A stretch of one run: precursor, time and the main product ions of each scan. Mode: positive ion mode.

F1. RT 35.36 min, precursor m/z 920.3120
149.044[567]
167.055[379]
221.084[889]
222.085[406]
225.042[945]
226.043[379]
239.094[1000]
240.095[471]
299.061[526]
300.062[351]

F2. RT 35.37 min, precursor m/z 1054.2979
149.044[284]
167.055[240]
221.084[434]
225.042[391]
239.095[463]
281.051[243]
285.010[272]
299.062[914]
355.070[1000]
359.029[486]

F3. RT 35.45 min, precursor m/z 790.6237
86.096[43]
184.073[1000]
185.077[181]
186.077[94]

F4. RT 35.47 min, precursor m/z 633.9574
252.268[123]
264.268[1000]
265.271[832]
282.278[159]
283.282[113]
355.783[110]
383.778[190]
425.827[148]
467.872[90]
509.916[118]

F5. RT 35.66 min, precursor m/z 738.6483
86.096[51]
184.073[1000]
185.077[144]

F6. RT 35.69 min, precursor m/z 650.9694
252.268[80]
264.268[1000]
282.279[161]
382.779[120]
397.771[57]
424.827[109]
466.875[105]
508.922[70]
523.906[73]
550.972[118]

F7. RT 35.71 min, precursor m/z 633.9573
264.268[1000]
265.272[757]
282.279[139]
355.782[157]
383.778[346]
398.767[176]
399.767[136]
425.825[224]
467.875[169]
509.916[142]

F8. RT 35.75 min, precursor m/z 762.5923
184.073[1000]
185.076[230]
186.078[108]

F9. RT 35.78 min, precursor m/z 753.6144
86.096[42]
184.073[1000]
185.077[263]
186.078[125]

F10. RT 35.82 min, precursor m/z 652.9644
266.284[291]
284.295[601]
302.305[151]
368.389[309]
384.774[67]
426.822[72]
468.869[71]
510.914[58]
552.964[69]
634.649[1000]

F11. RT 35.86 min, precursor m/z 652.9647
266.283[169]
267.287[133]
284.294[367]
285.298[275]
302.305[75]
368.389[110]
369.392[176]
469.867[67]
553.962[74]
635.652[1000]

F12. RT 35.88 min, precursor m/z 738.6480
184.073[1000]
185.076[145]

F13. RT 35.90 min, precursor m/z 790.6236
184.073[1000]
185.077[198]
186.078[91]

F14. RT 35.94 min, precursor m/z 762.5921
184.073[1000]
185.076[213]
186.078[113]

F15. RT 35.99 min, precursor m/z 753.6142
184.073[1000]
185.076[258]
186.078[122]
570.552[42]

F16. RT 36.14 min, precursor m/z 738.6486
184.073[1000]
185.076[151]

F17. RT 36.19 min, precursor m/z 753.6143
184.073[1000]
185.076[283]
186.078[112]
570.551[41]

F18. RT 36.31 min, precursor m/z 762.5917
86.096[41]
184.073[1000]
185.076[209]
186.078[108]

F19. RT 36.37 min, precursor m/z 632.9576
252.268[95]
264.268[1000]
282.279[158]
354.784[148]
382.780[240]
383.776[81]
424.826[146]
439.815[86]
466.873[105]
550.963[106]

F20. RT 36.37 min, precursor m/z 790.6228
86.096[65]
184.073[1000]
185.077[227]
186.078[107]

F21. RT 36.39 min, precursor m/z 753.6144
86.096[52]
184.073[1000]
185.076[291]
186.078[105]

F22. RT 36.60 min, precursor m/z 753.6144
184.073[1000]
185.077[260]
186.077[101]
570.554[77]

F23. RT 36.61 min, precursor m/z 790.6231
86.096[66]
184.073[1000]
185.076[192]
186.077[83]

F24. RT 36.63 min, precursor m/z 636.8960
268.299[1000]
286.311[158]
358.777[93]
368.388[311]
384.774[76]
386.772[164]
400.768[91]
428.821[81]
470.869[74]
618.655[259]

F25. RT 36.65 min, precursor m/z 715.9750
356.780[446]
384.775[1000]
399.762[319]
426.822[717]
441.808[345]
468.868[548]
483.854[260]
510.915[706]
514.838[352]
578.929[310]

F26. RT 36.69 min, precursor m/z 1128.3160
149.044[441]
221.084[698]
225.042[442]
239.095[610]
299.062[860]
300.061[320]
355.070[1000]
356.071[510]
359.028[839]
360.029[355]

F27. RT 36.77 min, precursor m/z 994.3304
149.044[365]
167.055[254]
221.084[804]
225.042[810]
227.021[154]
239.094[1000]
281.051[158]
295.102[377]
299.061[588]
369.121[249]

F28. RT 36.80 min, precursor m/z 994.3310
149.045[588]
167.055[414]
221.084[923]
222.085[358]
225.043[930]
226.044[354]
239.095[1000]
240.096[425]
299.062[533]
300.063[324]

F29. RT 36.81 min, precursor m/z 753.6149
184.073[1000]
185.077[268]
186.078[104]
570.550[46]

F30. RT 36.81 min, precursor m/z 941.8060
86.096[74]
167.153[43]
184.073[1000]
700.381[40]
758.465[40]

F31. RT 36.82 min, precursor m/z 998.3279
149.044[675]
221.084[978]
223.081[467]
225.042[985]
226.043[458]
239.094[1000]
240.095[413]
241.092[544]
299.062[595]
301.059[454]

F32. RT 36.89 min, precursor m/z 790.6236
86.096[64]
184.073[1000]
185.076[162]
186.077[88]

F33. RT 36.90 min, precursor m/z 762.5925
184.073[1000]
185.076[219]
186.078[102]

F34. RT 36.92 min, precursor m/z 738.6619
81.070[41]
95.085[41]
109.101[40]
184.073[1000]
439.380[144]
465.395[150]
493.427[80]
549.490[66]
577.522[101]

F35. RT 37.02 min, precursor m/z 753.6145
184.073[1000]
185.076[262]
186.078[99]
570.549[40]

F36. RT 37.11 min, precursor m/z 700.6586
146.030[48]
184.073[1000]
262.041[45]
695.452[52]

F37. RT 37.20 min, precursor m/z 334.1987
54.226[35]
54.229[48]
149.207[25]
180.313[25]
181.567[203]
181.588[144]
192.062[54]
284.149[28]
334.198[1000]

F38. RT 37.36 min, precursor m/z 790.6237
86.096[55]
184.073[1000]
185.076[195]
186.078[97]
491.412[77]
493.426[111]
519.445[69]

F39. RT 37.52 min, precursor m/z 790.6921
109.101[55]
184.073[1000]
185.076[208]
186.077[94]
493.428[86]
495.443[136]
517.430[94]
545.458[79]
573.485[58]
575.506[48]

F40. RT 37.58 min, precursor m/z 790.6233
86.096[56]
184.073[1000]
185.076[225]
186.078[95]
495.443[66]
517.428[60]

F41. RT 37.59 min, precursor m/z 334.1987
53.788[20]
54.227[43]
71.547[26]
80.950[25]
181.566[164]
181.587[136]
334.198[1000]

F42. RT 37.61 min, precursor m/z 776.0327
384.775[806]
426.822[605]
441.810[385]
468.869[634]
483.856[319]
510.916[1000]
514.839[594]
542.907[534]
578.930[398]
605.991[316]

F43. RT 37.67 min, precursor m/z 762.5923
184.073[1000]
185.077[198]
186.077[86]

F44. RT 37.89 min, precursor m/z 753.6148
184.073[1000]
185.076[250]
186.078[103]
570.548[44]

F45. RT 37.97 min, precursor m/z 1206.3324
149.044[540]
221.084[590]
225.042[801]
239.095[660]
281.052[408]
299.062[1000]
300.062[715]
301.061[600]
359.027[526]
361.027[621]

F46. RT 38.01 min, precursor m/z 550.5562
149.045[351]
167.055[228]
221.084[1000]
225.043[512]
239.095[971]
281.052[168]
295.103[363]
299.062[295]
369.123[254]
382.780[98]

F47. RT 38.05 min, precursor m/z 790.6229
86.096[51]
184.073[1000]
185.076[214]
186.077[185]
256.725[55]
394.958[49]
493.419[51]

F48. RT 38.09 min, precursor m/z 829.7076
81.070[47]
151.075[133]
184.073[291]
285.111[66]
299.128[1000]
301.146[48]
550.404[243]
563.410[250]
646.485[75]
829.707[170]

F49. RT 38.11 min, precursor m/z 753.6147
86.096[43]
184.073[1000]
185.077[259]
186.078[92]

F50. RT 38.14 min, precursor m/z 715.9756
356.780[564]
384.774[1000]
399.763[373]
426.822[753]
441.808[329]
468.868[649]
483.856[380]
510.915[683]
514.838[321]
578.929[409]

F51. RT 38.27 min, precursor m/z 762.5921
86.096[43]
184.073[1000]
185.076[232]
186.078[82]

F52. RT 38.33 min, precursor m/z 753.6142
184.073[1000]
185.077[234]
186.078[98]

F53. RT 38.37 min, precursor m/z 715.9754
356.781[446]
384.776[1000]
399.763[303]
426.823[670]
441.811[320]
468.870[594]
483.857[301]
510.917[676]
514.841[375]
578.929[291]

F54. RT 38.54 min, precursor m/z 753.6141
86.096[42]
184.073[1000]
185.076[286]
186.078[115]
570.548[42]

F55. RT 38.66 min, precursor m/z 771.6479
107.875[55]
184.073[973]
185.076[132]
207.023[54]
237.997[56]
489.392[69]
493.427[66]
515.410[82]
712.513[56]
771.647[1000]

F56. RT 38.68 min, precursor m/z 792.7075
81.070[46]
184.073[1000]
494.431[52]
495.436[99]
522.461[51]
523.462[68]
549.484[48]

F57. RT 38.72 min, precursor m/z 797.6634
184.073[1000]
185.077[97]
468.549[44]
493.418[50]
515.410[87]
543.439[77]
797.662[382]

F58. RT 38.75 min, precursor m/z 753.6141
184.073[1000]
185.076[242]
186.077[121]

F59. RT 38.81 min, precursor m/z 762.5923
86.096[50]
184.073[1000]
185.076[216]
186.078[88]

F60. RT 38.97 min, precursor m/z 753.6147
184.073[1000]
185.077[231]
186.078[128]

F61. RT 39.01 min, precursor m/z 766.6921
86.096[49]
109.101[43]
184.073[1000]
467.410[81]
493.426[153]
495.444[58]
521.460[84]
551.505[63]
577.518[49]

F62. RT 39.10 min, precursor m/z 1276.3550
149.045[465]
221.084[490]
225.042[528]
239.094[691]
285.010[441]
299.061[999]
300.062[359]
355.069[1000]
356.071[443]
359.028[533]

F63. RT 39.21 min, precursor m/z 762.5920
184.073[1000]
185.076[232]
186.078[106]

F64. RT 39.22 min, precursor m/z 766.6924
95.086[47]
184.073[1000]
467.411[43]
493.427[83]
495.441[54]
521.457[51]
523.471[44]

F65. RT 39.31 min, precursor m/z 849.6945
184.073[86]
549.487[90]
567.436[68]
569.457[65]
571.474[107]
593.453[84]
595.471[88]
599.508[57]
621.487[50]
849.692[1000]

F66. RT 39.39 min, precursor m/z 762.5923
184.073[1000]
185.076[219]
186.078[96]

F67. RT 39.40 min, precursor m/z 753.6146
86.096[43]
184.073[1000]
185.076[256]
186.077[79]
570.549[41]

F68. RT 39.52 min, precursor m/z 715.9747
356.779[556]
384.774[1000]
399.763[280]
400.768[259]
426.821[653]
441.808[357]
468.868[604]
510.915[621]
514.836[286]
578.929[306]

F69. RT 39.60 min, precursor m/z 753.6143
184.073[1000]
185.076[226]
186.078[108]

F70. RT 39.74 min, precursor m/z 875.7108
113.879[41]
184.073[60]
291.864[48]
300.925[48]
539.767[45]
575.509[80]
595.472[115]
597.482[173]
619.471[101]
875.708[1000]

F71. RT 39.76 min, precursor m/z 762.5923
184.073[1000]
185.077[226]
186.078[87]

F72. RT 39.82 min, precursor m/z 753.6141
184.073[1000]
185.077[254]
186.078[104]
570.549[48]

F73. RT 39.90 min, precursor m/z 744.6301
74.060[619]
184.073[1000]
603.534[55]

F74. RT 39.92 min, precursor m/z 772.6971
102.127[406]
184.073[1000]

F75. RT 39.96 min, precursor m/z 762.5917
184.073[1000]
185.077[237]
186.078[108]

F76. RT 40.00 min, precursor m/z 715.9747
356.779[500]
384.774[1000]
399.762[382]
426.822[666]
468.869[514]
483.855[396]
510.915[698]
514.839[301]
578.929[304]
605.990[284]

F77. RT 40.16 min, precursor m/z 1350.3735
149.044[531]
167.055[246]
221.084[526]
225.043[760]
239.094[624]
285.010[333]
299.061[1000]
355.070[729]
359.029[727]
360.028[252]

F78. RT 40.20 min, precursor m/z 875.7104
75.954[51]
184.072[95]
334.813[52]
439.949[63]
549.487[84]
571.468[119]
597.481[76]
619.472[135]
621.484[83]
875.709[1000]

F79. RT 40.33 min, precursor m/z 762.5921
184.073[1000]
185.076[219]
186.078[102]

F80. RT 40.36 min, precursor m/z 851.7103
74.060[234]
184.073[238]
340.233[56]
547.470[92]
555.393[47]
569.453[163]
575.502[202]
597.485[187]
647.665[57]
851.708[1000]

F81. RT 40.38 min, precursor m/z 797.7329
184.073[1000]
185.076[121]
497.447[94]
522.458[97]
523.463[145]
524.467[87]
525.478[72]
550.494[78]
551.497[121]
552.502[73]

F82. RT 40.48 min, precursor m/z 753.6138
184.073[1000]
185.076[233]
186.078[98]

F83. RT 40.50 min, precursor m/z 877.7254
74.060[117]
81.069[64]
184.073[165]
573.484[124]
575.502[64]
595.472[122]
597.483[102]
601.513[98]
623.497[70]
877.723[1000]

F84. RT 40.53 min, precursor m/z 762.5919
184.073[1000]
185.076[226]
186.078[97]

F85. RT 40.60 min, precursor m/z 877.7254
184.073[1000]
211.895[177]
267.210[196]
285.221[387]
575.504[233]
577.522[212]
596.468[229]
597.481[266]
598.487[252]
625.505[278]

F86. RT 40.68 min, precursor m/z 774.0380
184.073[102]
239.095[112]
314.305[1000]
382.780[117]
424.828[80]
466.871[110]
508.921[153]
512.841[116]
540.909[105]
603.993[70]

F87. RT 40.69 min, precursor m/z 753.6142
184.073[1000]
185.077[258]
186.077[108]

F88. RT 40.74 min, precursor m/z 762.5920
86.096[42]
184.073[1000]
185.076[251]
186.078[92]

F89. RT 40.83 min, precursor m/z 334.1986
54.227[61]
65.437[34]
141.231[35]
144.815[33]
164.542[35]
181.569[371]
181.589[139]
262.492[39]
334.199[1000]

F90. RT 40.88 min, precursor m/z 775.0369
184.073[758]
314.304[372]
315.308[984]
383.778[1000]
425.823[534]
467.873[599]
502.020[414]
509.918[872]
513.847[425]
541.910[477]

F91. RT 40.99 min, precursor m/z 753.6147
184.073[1000]
185.077[232]
186.078[100]

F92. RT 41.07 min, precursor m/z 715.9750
356.781[498]
384.776[1000]
399.764[337]
426.822[696]
441.809[294]
468.869[549]
483.857[277]
510.917[681]
514.840[293]
578.930[376]

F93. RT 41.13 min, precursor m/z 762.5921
86.096[40]
184.073[1000]
185.076[214]
186.078[108]

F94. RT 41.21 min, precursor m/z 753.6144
86.096[48]
184.073[1000]
185.076[233]
186.077[104]

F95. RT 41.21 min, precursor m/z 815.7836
86.096[43]
184.073[1000]
185.076[48]
523.473[51]
556.535[190]

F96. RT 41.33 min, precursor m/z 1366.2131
121.015[502]
121.863[552]
128.036[613]
197.215[739]
199.180[762]
802.888[911]
849.155[862]
1333.949[1000]

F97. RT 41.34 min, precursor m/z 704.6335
184.073[1000]
185.077[146]

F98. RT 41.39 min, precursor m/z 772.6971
86.096[43]
100.112[263]
184.073[1000]

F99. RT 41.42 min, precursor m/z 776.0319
102.128[560]
384.776[737]
426.823[652]
441.810[349]
468.870[646]
510.917[1000]
514.840[529]
542.906[523]
578.931[444]
605.990[394]

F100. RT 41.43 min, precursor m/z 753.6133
86.096[52]
184.073[1000]
185.076[214]
186.078[103]
570.550[53]

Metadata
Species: Homo sapiens
Mass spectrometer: Orbitrap Eclipse
Sample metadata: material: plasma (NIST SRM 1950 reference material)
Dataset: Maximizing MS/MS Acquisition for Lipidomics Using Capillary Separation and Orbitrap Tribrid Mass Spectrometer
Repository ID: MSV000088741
